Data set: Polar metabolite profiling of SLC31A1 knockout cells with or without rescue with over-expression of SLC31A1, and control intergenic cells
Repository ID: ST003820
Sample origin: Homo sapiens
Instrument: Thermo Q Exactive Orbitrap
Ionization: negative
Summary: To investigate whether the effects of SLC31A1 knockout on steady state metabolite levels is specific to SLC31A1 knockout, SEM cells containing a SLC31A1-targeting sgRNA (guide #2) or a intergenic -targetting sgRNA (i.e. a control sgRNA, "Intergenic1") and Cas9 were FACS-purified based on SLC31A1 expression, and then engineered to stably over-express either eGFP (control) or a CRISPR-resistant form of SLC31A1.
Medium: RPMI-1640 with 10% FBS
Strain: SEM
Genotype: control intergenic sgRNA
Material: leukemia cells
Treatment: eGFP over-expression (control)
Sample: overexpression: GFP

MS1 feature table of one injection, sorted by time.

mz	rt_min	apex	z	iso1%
138.002	7.36	7.0e5	-	-
153.989	7.36	6.9e5	-	-
363.996	7.36	5.9e5	-	-
278.983	7.36	5.5e5	-	-
586.993	7.36	5.3e5	1	21
348.012	7.36	5.3e5	-	-
269.039	7.36	5.1e5	-	-
246.023	7.36	3.8e5	-	-
149.995	7.36	3.5e5	-	-
548.969	7.38	1.4e6	-	-
152.996	7.38	3.6e6	-	-
155.046	7.38	6.2e5	-	-
116.035	7.38	3.3e5	-	-
120.070	7.41	2.8e6	-	-
298.002	7.41	1.9e6	1	10
96.977	7.41	8.8e5	-	-
243.031	7.41	6.8e5	-	-
549.972	7.41	2.8e5	-	-
812.919	7.44	3.4e6	-	-
261.980	7.44	3.3e6	-	-
321.985	7.44	3.2e6	-	-
277.996	7.44	3.0e6	-	-
416.947	7.44	2.9e6	1	19
232.974	7.44	1.9e6	-	-
228.012	7.44	1.8e6	-	-
151.981	7.44	1.7e6	-	-
398.956	7.44	1.6e6	-	-
227.005	7.44	1.5e6	-	-
395.176	7.44	1.3e6	-	-
301.011	7.44	1.2e6	-	-
331.011	7.44	1.1e6	-	-
124.994	7.44	1.1e6	-	-
274.000	7.44	1.1e6	-	-
185.969	7.44	1.0e6	-	-
269.039	7.44	9.2e5	-	-
154.963	7.44	7.9e5	-	-
135.986	7.44	7.5e5	-	-
372.957	7.44	7.5e5	-	-
172.024	7.44	7.3e5	-	-
100.986	7.44	7.2e5	-	-
278.983	7.44	6.5e5	-	-
363.996	7.44	6.3e5	-	-
197.978	7.44	6.0e5	-	-
343.966	7.44	5.6e5	-	-
230.981	7.44	5.5e5	-	-
245.015	7.44	4.7e5	-	-
120.999	7.44	4.3e5	-	-
258.977	7.44	3.8e5	-	-
363.037	7.44	3.6e5	-	-
422.996	7.44	3.4e5	-	-
96.009	7.44	3.3e5	-	-
432.920	7.44	3.3e5	-	-
379.007	7.44	3.1e5	-	-
245.971	7.44	3.0e5	-	-
125.002	7.44	2.8e5	-	-
75.009	7.46	2.7e6	-	-
115.059	7.46	1.8e6	-	-
166.054	7.46	1.0e6	-	-
505.067	7.46	4.8e5	-	-
379.122	7.46	4.7e5	-	-
137.104	7.46	3.6e5	-	-
88.988	7.46	3.5e5	-	-
173.009	7.46	3.3e5	-	-
163.113	7.46	2.9e5	-	-
495.976	7.46	2.8e5	-	-
363.977	7.46	2.8e5	-	-
103.004	7.49	2.7e6	-	-
100.004	7.49	1.1e6	-	-
139.999	7.49	5.2e5	-	-
231.051	7.49	5.2e5	-	-
109.041	7.49	3.9e5	-	-
147.030	7.49	3.3e5	-	-
167.994	7.49	3.1e5	-	-
150.002	7.49	2.8e5	-	-
71.014	7.49	2.7e5	-	-
181.025	7.49	2.7e5	-	-
148.994	7.52	8.0e5	-	-
215.020	7.52	5.1e5	-	-
299.965	7.52	4.2e5	-	-
260.058	7.52	3.1e5	-	-
263.999	7.52	2.7e5	-	-
275.041	7.54	2.0e6	-	-
244.027	7.54	3.3e5	-	-
151.061	7.54	1.8e6	-	-
172.958	7.54	1.2e6	-	-
111.020	7.54	1.0e6	-	-
277.943	7.54	8.6e5	-	-
305.051	7.54	5.3e5	-	-
154.947	7.54	4.8e5	-	-
531.969	7.54	4.2e5	-	-
394.756	7.54	3.3e5	-	-
80.012	7.54	2.9e5	-	-
627.945	7.56	6.4e5	-	-
76.970	7.57	2.4e6	-	-
163.025	7.57	1.6e6	-	-
161.035	7.57	5.4e5	-	-
784.149	7.57	3.0e5	-	-
235.046	7.57	2.7e5	-	-
123.009	7.57	2.6e5	-	-
402.025	7.59	2.9e5	-	-
265.073	7.60	2.2e6	1	10
221.047	7.60	1.1e6	-	-
264.077	7.60	4.4e5	-	-
250.045	7.60	4.3e5	-	-
203.037	7.62	1.2e6	-	-
276.041	7.62	5.3e5	-	-
231.032	7.62	3.7e5	-	-
202.048	7.62	3.2e5	-	-
139.015	7.62	2.8e5	-	-
220.050	7.62	2.8e5	-	-
291.053	7.62	2.7e5	-	-
202.040	7.62	2.7e5	-	-
217.083	7.62	2.6e5	-	-
183.041	7.62	2.6e5	-	-
277.037	7.65	2.0e6	1	12
80.965	7.65	1.7e6	-	-
207.996	7.65	1.0e6	-	-
275.022	7.65	1.0e6	-	-
305.032	7.65	8.5e5	-	-
233.047	7.65	8.3e5	1	14
189.021	7.65	8.2e5	-	-
217.016	7.65	4.1e5	-	-
119.035	7.65	4.1e5	-	-
189.090	7.65	4.1e5	-	-
101.005	7.65	4.0e5	-	-
212.076	7.65	3.3e5	-	-
285.053	7.65	3.0e5	1	22
204.087	7.65	2.8e5	-	-
219.017	7.68	6.6e5	-	-
105.015	7.68	5.6e5	-	-
219.049	7.68	3.8e5	-	-
218.046	7.68	3.4e5	-	-
188.025	7.68	2.8e5	-	-
107.023	7.70	1.8e6	-	-
105.023	7.70	1.6e6	-	-
274.037	7.70	1.6e6	-	-
105.015	7.70	1.3e6	-	-
131.016	7.70	1.3e6	-	-
214.016	7.70	7.7e5	-	-
337.059	7.70	6.3e5	-	-
104.990	7.70	5.2e5	-	-
283.264	7.70	3.3e5	-	-
157.123	7.70	2.9e5	-	-
341.018	7.72	3.5e5	-	-
288.917	7.73	1.9e6	-	-
304.981	7.73	1.5e6	-	-
219.017	7.73	6.4e5	-	-
273.041	7.73	4.6e5	-	-
223.046	7.73	4.6e5	-	-
105.048	7.73	4.2e5	-	-
145.012	7.73	4.1e5	-	-
234.991	7.73	2.7e5	-	-
130.019	7.73	2.7e5	-	-
187.072	7.76	1.2e6	-	-
219.118	7.76	3.4e5	-	-
105.016	7.78	1.1e6	-	-
96.977	7.78	1.0e6	-	-
394.986	7.78	8.8e5	-	-
296.012	7.78	3.7e5	-	-
274.026	7.78	3.0e5	-	-
130.014	7.81	3.2e6	-	-
133.014	7.81	2.0e6	-	-
297.009	7.81	1.4e6	1	9
105.023	7.81	1.3e6	-	-
330.979	7.81	9.6e5	-	-
307.048	7.81	9.4e5	-	-
285.974	7.81	5.4e5	-	-
320.043	7.81	4.9e5	-	-
578.931	7.81	3.9e5	-	-
318.064	7.81	3.6e5	-	-
105.048	7.81	3.0e5	-	-
254.006	7.81	3.0e5	-	-
100.040	7.81	2.8e5	-	-
95.980	7.84	1.4e6	-	-
192.051	7.84	1.2e6	-	-
306.064	7.84	6.6e5	1	15
179.056	7.84	4.1e5	-	-
303.984	7.84	4.0e5	-	-
278.998	7.84	3.6e5	-	-
105.024	7.86	4.0e5	-	-
286.970	7.89	1.9e6	-	-
304.048	7.89	1.4e6	-	-
364.947	7.91	2.9e5	-	-
233.030	7.92	6.6e5	-	-
251.041	7.92	4.7e5	-	-
151.996	7.92	4.1e5	-	-
186.041	7.92	3.4e5	-	-
197.976	7.92	2.7e5	-	-
293.068	7.93	2.7e6	1	11
303.051	7.94	4.6e5	-	-
206.030	7.94	3.5e5	-	-
305.051	7.94	3.1e5	-	-
260.992	7.96	2.5e6	1	12
229.986	7.96	1.8e6	1	9
276.987	7.96	1.7e6	-	-
416.947	7.96	1.4e6	1	20
321.985	7.96	8.3e5	-	-
277.995	7.96	6.6e5	-	-
398.956	7.96	6.2e5	1	15
275.979	7.96	6.1e5	-	-
